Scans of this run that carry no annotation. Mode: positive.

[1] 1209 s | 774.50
ion at 184.073, 98
ion at 307.260, 64
ion at 751.476, 30
ion at 753.478, 40
ion at 756.553, 72
ion at 757.553, 46
ion at 758.562, 41
ion at 759.494, 100
ion at 759.994, 64
ion at 760.506, 84
ion at 767.508, 48
ion at 768.495, 29
ion at 770.481, 32
ion at 772.990, 30

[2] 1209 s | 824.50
ion at 184.072, 32
ion at 307.262, 36
ion at 795.010, 11
ion at 795.517, 11
ion at 803.524, 54
ion at 804.023, 42
ion at 804.524, 35
ion at 805.032, 11
ion at 806.565, 100
ion at 807.571, 56
ion at 808.570, 20
ion at 814.490, 12
ion at 817.527, 12
ion at 818.530, 12

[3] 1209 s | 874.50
ion at 307.267, 30
ion at 577.525, 22
ion at 854.572, 22
ion at 858.018, 37
ion at 858.520, 28
ion at 859.021, 35
ion at 861.050, 24
ion at 861.537, 38
ion at 868.490, 42
ion at 868.975, 28
ion at 869.564, 100
ion at 870.062, 87
ion at 870.565, 76
ion at 871.075, 22

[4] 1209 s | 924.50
ion at 307.264, 13
ion at 901.549, 14
ion at 902.048, 18
ion at 902.547, 18
ion at 906.675, 100
ion at 907.671, 70
ion at 908.667, 16
ion at 911.618, 20
ion at 912.511, 22
ion at 913.002, 15
ion at 913.593, 22
ion at 914.092, 20
ion at 914.607, 15
ion at 918.953, 14

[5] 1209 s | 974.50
ion at 504.289, 58
ion at 562.327, 44
ion at 952.586, 55
ion at 953.664, 57
ion at 956.524, 50
ion at 956.576, 46
ion at 957.633, 68
ion at 958.133, 63
ion at 958.593, 100
ion at 962.172, 39
ion at 962.465, 43
ion at 963.519, 80
ion at 971.621, 61
ion at 972.643, 56

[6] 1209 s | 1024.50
ion at 548.348, 55
ion at 741.531, 37
ion at 1000.586, 51
ion at 1001.607, 100
ion at 1002.604, 68
ion at 1003.621, 43
ion at 1004.589, 34
ion at 1011.574, 39
ion at 1013.558, 34
ion at 1013.610, 34
ion at 1014.665, 42
ion at 1020.609, 37
ion at 1021.591, 59
ion at 1022.581, 48

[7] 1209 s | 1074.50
ion at 548.352, 51
ion at 563.234, 56
ion at 1051.642, 42
ion at 1052.690, 100
ion at 1054.535, 56
ion at 1054.681, 44
ion at 1057.577, 49
ion at 1059.635, 42
ion at 1061.330, 54
ion at 1062.176, 44
ion at 1063.774, 39
ion at 1065.698, 44
ion at 1069.701, 49
ion at 1072.671, 39

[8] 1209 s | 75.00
ion at 53.002, 13
ion at 53.039, 5
ion at 56.052, 2
ion at 58.027, 6
ion at 58.067, 4
ion at 59.051, 100
ion at 60.047, 8
ion at 60.081, 4
ion at 61.031, 10
ion at 69.045, 14
ion at 70.068, 11
ion at 71.075, 2
ion at 72.046, 6
ion at 72.082, 5

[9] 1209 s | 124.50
ion at 58.066, 44
ion at 59.049, 71
ion at 59.073, 17
ion at 65.039, 36
ion at 72.080, 15
ion at 73.066, 38
ion at 77.040, 22
ion at 79.055, 14
ion at 91.055, 23
ion at 109.071, 16
ion at 117.054, 14
ion at 118.087, 100
ion at 121.029, 26
ion at 122.098, 23

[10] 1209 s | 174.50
ion at 77.040, 9
ion at 102.092, 9
ion at 133.064, 12
ion at 135.042, 11
ion at 135.096, 11
ion at 149.024, 36
ion at 150.033, 9
ion at 152.147, 10
ion at 158.155, 100
ion at 159.157, 9
ion at 162.109, 11
ion at 163.040, 13
ion at 169.078, 9
ion at 170.095, 9

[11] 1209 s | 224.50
ion at 73.065, 17
ion at 81.070, 17
ion at 121.102, 13
ion at 145.100, 17
ion at 149.023, 100
ion at 159.066, 19
ion at 173.083, 22
ion at 177.126, 14
ion at 205.159, 80
ion at 206.161, 17
ion at 207.170, 16
ion at 217.111, 15
ion at 219.172, 17
ion at 220.180, 39

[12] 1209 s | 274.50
ion at 57.069, 3
ion at 121.026, 4
ion at 149.021, 100
ion at 150.025, 17
ion at 201.045, 2
ion at 205.084, 6
ion at 256.299, 5
ion at 270.277, 13
ion at 271.283, 2

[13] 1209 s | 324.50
ion at 106.084, 23
ion at 147.081, 25
ion at 197.927, 39
ion at 277.221, 22
ion at 281.247, 100
ion at 282.249, 31
ion at 299.257, 39
ion at 301.142, 31
ion at 304.301, 31
ion at 309.242, 29
ion at 312.348, 33
ion at 317.115, 39
ion at 319.296, 32
ion at 321.242, 45

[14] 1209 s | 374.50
ion at 149.023, 100
ion at 199.924, 35
ion at 319.262, 47
ion at 331.260, 58
ion at 333.279, 29
ion at 343.263, 40
ion at 349.272, 37
ion at 351.299, 29
ion at 357.271, 38
ion at 361.280, 27
ion at 362.289, 31
ion at 363.294, 43
ion at 365.205, 27
ion at 366.305, 29

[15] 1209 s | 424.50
ion at 185.116, 62
ion at 223.166, 81
ion at 315.256, 59
ion at 347.294, 56
ion at 358.286, 59
ion at 385.307, 63
ion at 391.283, 60
ion at 393.313, 82
ion at 401.292, 68
ion at 411.326, 88
ion at 413.270, 66
ion at 413.338, 100
ion at 414.339, 59
ion at 421.333, 78

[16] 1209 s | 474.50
ion at 281.248, 26
ion at 411.326, 45
ion at 413.337, 39
ion at 429.336, 69
ion at 431.352, 43
ion at 445.117, 30
ion at 445.328, 41
ion at 447.348, 100
ion at 448.349, 41
ion at 449.358, 54
ion at 461.324, 29
ion at 463.339, 38
ion at 465.355, 96
ion at 466.340, 59

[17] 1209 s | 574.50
ion at 133.086, 42
ion at 307.262, 38
ion at 371.229, 53
ion at 496.419, 33
ion at 550.385, 41
ion at 550.629, 88
ion at 551.386, 39
ion at 551.630, 51
ion at 556.443, 100
ion at 557.450, 47
ion at 559.475, 42
ion at 561.401, 52
ion at 563.340, 32
ion at 571.341, 43

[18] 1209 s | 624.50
ion at 133.086, 40
ion at 307.264, 46
ion at 355.073, 57
ion at 540.443, 45
ion at 600.465, 73
ion at 601.471, 45
ion at 605.383, 35
ion at 610.182, 100
ion at 611.181, 51
ion at 612.176, 49
ion at 615.426, 47
ion at 616.170, 39
ion at 621.393, 96
ion at 622.413, 35

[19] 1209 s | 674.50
ion at 184.074, 100
ion at 307.265, 19
ion at 584.464, 18
ion at 653.437, 41
ion at 654.445, 20
ion at 655.407, 24
ion at 656.485, 17
ion at 661.411, 17
ion at 663.423, 23
ion at 664.444, 19
ion at 665.418, 55
ion at 666.434, 23
ion at 667.433, 21
ion at 672.473, 16

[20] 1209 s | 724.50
ion at 184.073, 81
ion at 185.075, 7
ion at 307.262, 13
ion at 703.574, 100
ion at 704.574, 50
ion at 705.572, 18
ion at 707.466, 6
ion at 709.439, 9
ion at 711.471, 10
ion at 713.492, 17
ion at 714.483, 14
ion at 715.475, 10
ion at 715.968, 7
ion at 716.483, 11

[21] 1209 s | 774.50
ion at 133.086, 28
ion at 184.072, 99
ion at 307.263, 88
ion at 750.985, 41
ion at 751.507, 42
ion at 753.467, 82
ion at 756.548, 91
ion at 757.552, 55
ion at 758.229, 37
ion at 758.567, 45
ion at 759.500, 100
ion at 759.999, 76
ion at 760.224, 30
ion at 760.504, 53

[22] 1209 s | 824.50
ion at 184.073, 29
ion at 307.263, 29
ion at 795.508, 11
ion at 803.530, 55
ion at 804.026, 34
ion at 804.534, 36
ion at 805.564, 11
ion at 806.571, 100
ion at 807.576, 58
ion at 808.573, 22
ion at 813.983, 11
ion at 817.025, 14
ion at 817.527, 14
ion at 821.589, 11

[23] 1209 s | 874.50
ion at 307.265, 32
ion at 855.544, 18
ion at 858.021, 28
ion at 858.518, 32
ion at 859.025, 21
ion at 861.547, 21
ion at 864.551, 20
ion at 868.042, 20
ion at 868.483, 20
ion at 868.975, 27
ion at 869.563, 100
ion at 870.061, 56
ion at 870.567, 51
ion at 871.551, 27

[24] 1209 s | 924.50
ion at 900.568, 31
ion at 901.527, 24
ion at 902.545, 41
ion at 906.669, 100
ion at 907.672, 84
ion at 908.261, 27
ion at 908.681, 35
ion at 910.612, 33
ion at 912.515, 45
ion at 913.600, 51
ion at 914.102, 33
ion at 914.604, 32
ion at 915.096, 35
ion at 919.496, 25

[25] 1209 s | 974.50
ion at 563.226, 50
ion at 954.666, 45
ion at 956.556, 69
ion at 957.054, 56
ion at 957.603, 99
ion at 958.071, 54
ion at 958.608, 52
ion at 959.632, 75
ion at 964.503, 60
ion at 967.655, 53
ion at 968.603, 45
ion at 969.612, 57
ion at 970.626, 47
ion at 971.626, 100

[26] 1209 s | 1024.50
ion at 548.345, 76
ion at 1000.576, 46
ion at 1001.067, 46
ion at 1001.586, 64
ion at 1002.070, 61
ion at 1002.657, 74
ion at 1004.654, 51
ion at 1006.609, 58
ion at 1007.489, 56
ion at 1007.656, 41
ion at 1011.497, 51
ion at 1012.623, 100
ion at 1019.621, 59
ion at 1022.650, 72

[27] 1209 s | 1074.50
ion at 899.970, 49
ion at 1053.817, 100
ion at 1054.712, 47
ion at 1055.651, 94
ion at 1055.849, 77
ion at 1058.695, 65
ion at 1061.087, 47
ion at 1061.594, 65
ion at 1063.647, 71
ion at 1064.668, 65
ion at 1065.194, 47
ion at 1067.610, 68
ion at 1071.541, 59
ion at 1072.376, 54

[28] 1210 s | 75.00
ion at 52.031, 3
ion at 53.001, 10
ion at 53.040, 9
ion at 55.014, 3
ion at 58.864, 2
ion at 59.049, 100
ion at 60.051, 5
ion at 60.082, 5
ion at 61.031, 6
ion at 65.038, 2
ion at 66.044, 5
ion at 69.046, 13
ion at 70.051, 4

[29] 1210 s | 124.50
ion at 55.056, 15
ion at 58.066, 41
ion at 59.050, 50
ion at 59.073, 21
ion at 65.039, 35
ion at 72.082, 13
ion at 73.066, 27
ion at 77.039, 12
ion at 108.080, 22
ion at 114.093, 12
ion at 118.087, 100
ion at 119.086, 13
ion at 121.029, 30
ion at 122.095, 18

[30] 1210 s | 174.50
ion at 73.063, 13
ion at 91.054, 12
ion at 102.090, 15
ion at 121.092, 12
ion at 133.064, 12
ion at 135.043, 16
ion at 135.101, 18
ion at 145.090, 12
ion at 149.023, 54
ion at 158.095, 18
ion at 158.153, 100
ion at 162.118, 13
ion at 163.041, 24
ion at 170.095, 12

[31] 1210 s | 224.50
ion at 91.053, 17
ion at 119.085, 17
ion at 129.067, 15
ion at 149.022, 100
ion at 150.025, 16
ion at 158.027, 19
ion at 159.062, 24
ion at 161.092, 16
ion at 204.135, 17
ion at 205.157, 76
ion at 207.169, 17
ion at 217.104, 20
ion at 219.171, 27
ion at 220.178, 37

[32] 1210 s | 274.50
ion at 57.068, 4
ion at 121.027, 4
ion at 149.023, 100
ion at 150.026, 10
ion at 158.154, 3
ion at 201.048, 2
ion at 205.087, 6
ion at 256.300, 7
ion at 270.280, 17
ion at 271.285, 4

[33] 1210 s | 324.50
ion at 133.098, 26
ion at 147.080, 34
ion at 197.925, 32
ion at 245.230, 22
ion at 281.251, 100
ion at 283.269, 29
ion at 299.257, 31
ion at 300.353, 22
ion at 304.300, 38
ion at 307.255, 23
ion at 309.235, 27
ion at 317.116, 29
ion at 319.300, 42
ion at 321.237, 68

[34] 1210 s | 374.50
ion at 149.023, 100
ion at 199.924, 48
ion at 319.264, 25
ion at 331.262, 41
ion at 333.275, 29
ion at 339.281, 26
ion at 343.259, 37
ion at 349.270, 38
ion at 355.076, 40
ion at 355.258, 25
ion at 357.277, 24
ion at 361.273, 33
ion at 367.292, 26
ion at 371.226, 23

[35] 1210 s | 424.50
ion at 223.169, 40
ion at 373.275, 52
ion at 375.290, 76
ion at 385.307, 50
ion at 389.341, 60
ion at 391.294, 56
ion at 393.309, 40
ion at 403.346, 59
ion at 411.319, 69
ion at 413.339, 100
ion at 414.334, 55
ion at 415.262, 54
ion at 415.328, 44
ion at 421.327, 69

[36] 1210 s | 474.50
ion at 411.323, 28
ion at 413.337, 25
ion at 429.334, 58
ion at 431.346, 31
ion at 445.329, 28
ion at 447.346, 100
ion at 448.346, 35
ion at 449.357, 38
ion at 459.322, 22
ion at 463.339, 31
ion at 465.358, 70
ion at 466.341, 46
ion at 467.346, 37
ion at 468.372, 22

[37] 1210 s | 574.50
ion at 133.086, 43
ion at 307.263, 41
ion at 371.226, 55
ion at 550.387, 49
ion at 550.633, 100
ion at 551.383, 70
ion at 551.635, 49
ion at 556.444, 92
ion at 557.445, 52
ion at 559.467, 60
ion at 561.384, 87
ion at 562.326, 93
ion at 569.434, 35
ion at 571.336, 61

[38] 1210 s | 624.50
ion at 133.086, 38
ion at 307.264, 60
ion at 355.071, 55
ion at 600.468, 61
ion at 605.391, 49
ion at 610.184, 95
ion at 611.186, 56
ion at 612.186, 40
ion at 615.439, 42
ion at 616.176, 38
ion at 617.439, 55
ion at 619.469, 38
ion at 621.398, 100
ion at 622.406, 57

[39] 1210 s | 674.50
ion at 184.072, 100
ion at 307.260, 15
ion at 584.468, 19
ion at 650.423, 15
ion at 653.440, 37
ion at 654.447, 24
ion at 655.411, 20
ion at 656.484, 17
ion at 658.497, 18
ion at 659.397, 20
ion at 661.404, 21
ion at 663.415, 16
ion at 665.424, 51
ion at 666.443, 27

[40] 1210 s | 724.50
ion at 184.073, 71
ion at 185.074, 7
ion at 307.263, 12
ion at 682.446, 9
ion at 703.573, 100
ion at 704.576, 48
ion at 705.577, 16
ion at 709.437, 10
ion at 711.483, 9
ion at 713.495, 22
ion at 714.500, 7
ion at 715.476, 15
ion at 715.978, 8
ion at 716.495, 10

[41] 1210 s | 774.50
ion at 184.073, 80
ion at 307.262, 87
ion at 750.987, 33
ion at 751.484, 38
ion at 753.468, 69
ion at 754.482, 39
ion at 756.554, 86
ion at 757.553, 52
ion at 758.568, 35
ion at 759.500, 100
ion at 759.998, 76
ion at 760.512, 73
ion at 767.515, 51
ion at 769.539, 39

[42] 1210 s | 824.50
ion at 184.073, 29
ion at 307.265, 31
ion at 308.268, 10
ion at 795.526, 10
ion at 803.529, 36
ion at 804.032, 33
ion at 804.536, 34
ion at 806.577, 100
ion at 807.578, 56
ion at 808.581, 18
ion at 813.992, 10
ion at 817.538, 10
ion at 818.535, 12
ion at 820.577, 18

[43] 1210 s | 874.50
ion at 307.266, 48
ion at 851.534, 23
ion at 858.023, 52
ion at 858.510, 50
ion at 859.021, 21
ion at 859.552, 26
ion at 861.051, 28
ion at 861.534, 34
ion at 862.541, 26
ion at 868.549, 21
ion at 868.986, 24
ion at 869.566, 86
ion at 870.075, 100
ion at 870.571, 77

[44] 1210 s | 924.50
ion at 902.557, 17
ion at 906.265, 14
ion at 906.670, 100
ion at 907.659, 24
ion at 909.308, 13
ion at 909.569, 18
ion at 912.483, 27
ion at 913.015, 19
ion at 913.501, 16
ion at 913.587, 30
ion at 914.089, 20
ion at 914.600, 32
ion at 919.484, 18
ion at 922.012, 15

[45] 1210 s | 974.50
ion at 902.180, 56
ion at 953.602, 51
ion at 956.529, 75
ion at 957.025, 70
ion at 957.556, 87
ion at 958.105, 62
ion at 958.604, 51
ion at 959.635, 49
ion at 960.586, 55
ion at 962.604, 100
ion at 968.093, 64
ion at 969.616, 66
ion at 971.590, 49
ion at 972.649, 49

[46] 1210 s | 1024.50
ion at 545.314, 36
ion at 548.343, 73
ion at 1000.590, 39
ion at 1001.630, 100
ion at 1002.526, 42
ion at 1002.637, 41
ion at 1005.612, 49
ion at 1008.271, 29
ion at 1009.666, 43
ion at 1012.595, 46
ion at 1016.538, 35
ion at 1016.934, 30
ion at 1017.377, 30
ion at 1022.567, 33

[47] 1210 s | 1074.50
ion at 1051.482, 58
ion at 1052.609, 78
ion at 1053.787, 57
ion at 1054.724, 45
ion at 1055.432, 66
ion at 1056.585, 50
ion at 1057.687, 53
ion at 1059.215, 52
ion at 1061.855, 47
ion at 1063.644, 100
ion at 1065.715, 66
ion at 1066.585, 69
ion at 1067.619, 74
ion at 1070.811, 63

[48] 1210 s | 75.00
ion at 50.017, 3
ion at 51.022, 3
ion at 53.003, 5
ion at 53.039, 6
ion at 56.052, 5
ion at 59.050, 100
ion at 60.047, 7
ion at 60.081, 6
ion at 61.030, 8
ion at 69.044, 21
ion at 70.067, 5
ion at 72.044, 2
ion at 72.082, 3
ion at 73.067, 2

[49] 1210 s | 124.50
ion at 58.063, 53
ion at 59.049, 62
ion at 59.073, 14
ion at 65.038, 44
ion at 72.080, 16
ion at 73.065, 25
ion at 77.038, 18
ion at 79.053, 16
ion at 107.074, 22
ion at 108.077, 12
ion at 118.084, 100
ion at 119.084, 17
ion at 121.027, 34
ion at 122.094, 13

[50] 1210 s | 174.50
ion at 59.051, 11
ion at 91.052, 13
ion at 102.094, 12
ion at 133.071, 13
ion at 135.042, 16
ion at 135.095, 14
ion at 149.023, 43
ion at 150.025, 13
ion at 158.095, 15
ion at 158.155, 100
ion at 162.124, 12
ion at 163.040, 15
ion at 170.094, 16
ion at 171.149, 12

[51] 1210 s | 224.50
ion at 141.001, 17
ion at 149.025, 100
ion at 159.067, 15
ion at 173.082, 13
ion at 177.057, 19
ion at 177.130, 12
ion at 203.064, 13
ion at 205.160, 92
ion at 206.164, 22
ion at 207.159, 14
ion at 209.149, 15
ion at 217.108, 20
ion at 219.176, 22
ion at 220.184, 36

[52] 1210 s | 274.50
ion at 57.071, 4
ion at 121.029, 4
ion at 149.024, 100
ion at 150.028, 12
ion at 158.155, 3
ion at 201.049, 3
ion at 205.084, 7
ion at 256.298, 6
ion at 270.281, 20
ion at 271.283, 4

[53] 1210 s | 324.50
ion at 95.086, 33
ion at 147.080, 33
ion at 281.248, 100
ion at 283.262, 33
ion at 293.249, 26
ion at 299.265, 52
ion at 301.139, 34
ion at 303.237, 27
ion at 304.300, 56
ion at 305.252, 29
ion at 309.235, 39
ion at 317.119, 56
ion at 319.299, 54
ion at 321.239, 70

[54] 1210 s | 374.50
ion at 133.095, 24
ion at 149.022, 100
ion at 329.249, 27
ion at 331.263, 58
ion at 333.279, 25
ion at 343.260, 51
ion at 344.264, 23
ion at 349.271, 26
ion at 355.104, 22
ion at 357.269, 22
ion at 358.293, 23
ion at 361.280, 38
ion at 366.298, 36
ion at 370.308, 22

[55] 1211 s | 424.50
ion at 133.097, 43
ion at 223.166, 45
ion at 355.259, 48
ion at 357.271, 67
ion at 375.290, 89
ion at 387.321, 42
ion at 389.338, 52
ion at 393.311, 47
ion at 401.286, 48
ion at 403.329, 100
ion at 411.325, 49
ion at 413.339, 99
ion at 415.279, 53
ion at 421.328, 76

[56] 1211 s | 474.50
ion at 411.324, 34
ion at 413.338, 33
ion at 427.313, 23
ion at 429.337, 74
ion at 431.347, 44
ion at 445.325, 39
ion at 447.347, 100
ion at 448.347, 38
ion at 449.358, 37
ion at 463.338, 44
ion at 465.359, 79
ion at 466.347, 46
ion at 467.297, 24
ion at 467.368, 26

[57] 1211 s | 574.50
ion at 133.086, 47
ion at 307.264, 47
ion at 371.229, 41
ion at 550.391, 53
ion at 550.630, 100
ion at 551.386, 42
ion at 551.635, 40
ion at 555.368, 37
ion at 556.447, 98
ion at 557.389, 41
ion at 559.466, 51
ion at 561.403, 73
ion at 562.327, 51
ion at 571.340, 73

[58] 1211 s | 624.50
ion at 133.085, 34
ion at 307.265, 40
ion at 355.070, 49
ion at 600.469, 63
ion at 601.473, 38
ion at 605.386, 46
ion at 610.183, 80
ion at 611.188, 50
ion at 612.176, 35
ion at 615.436, 54
ion at 616.167, 50
ion at 617.450, 45
ion at 621.396, 100
ion at 622.401, 38

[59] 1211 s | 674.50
ion at 184.074, 100
ion at 307.263, 18
ion at 584.469, 24
ion at 653.435, 31
ion at 654.444, 14
ion at 655.392, 15
ion at 661.395, 21
ion at 663.422, 21
ion at 664.438, 15
ion at 665.430, 43
ion at 666.438, 19
ion at 670.473, 16
ion at 671.463, 16
ion at 672.474, 22

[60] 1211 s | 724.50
ion at 133.086, 8
ion at 184.073, 77
ion at 185.075, 9
ion at 307.261, 16
ion at 628.492, 9
ion at 703.573, 100
ion at 704.577, 42
ion at 705.573, 13
ion at 707.458, 7
ion at 709.447, 9
ion at 711.484, 9
ion at 713.490, 11
ion at 715.476, 13
ion at 716.501, 10

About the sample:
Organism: Homo sapiens
Instrument: TripleTOF 5600+
Method: SWATH positive mode
Clinical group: NASH with hepatocellular carcinoma
Material: serum
Study: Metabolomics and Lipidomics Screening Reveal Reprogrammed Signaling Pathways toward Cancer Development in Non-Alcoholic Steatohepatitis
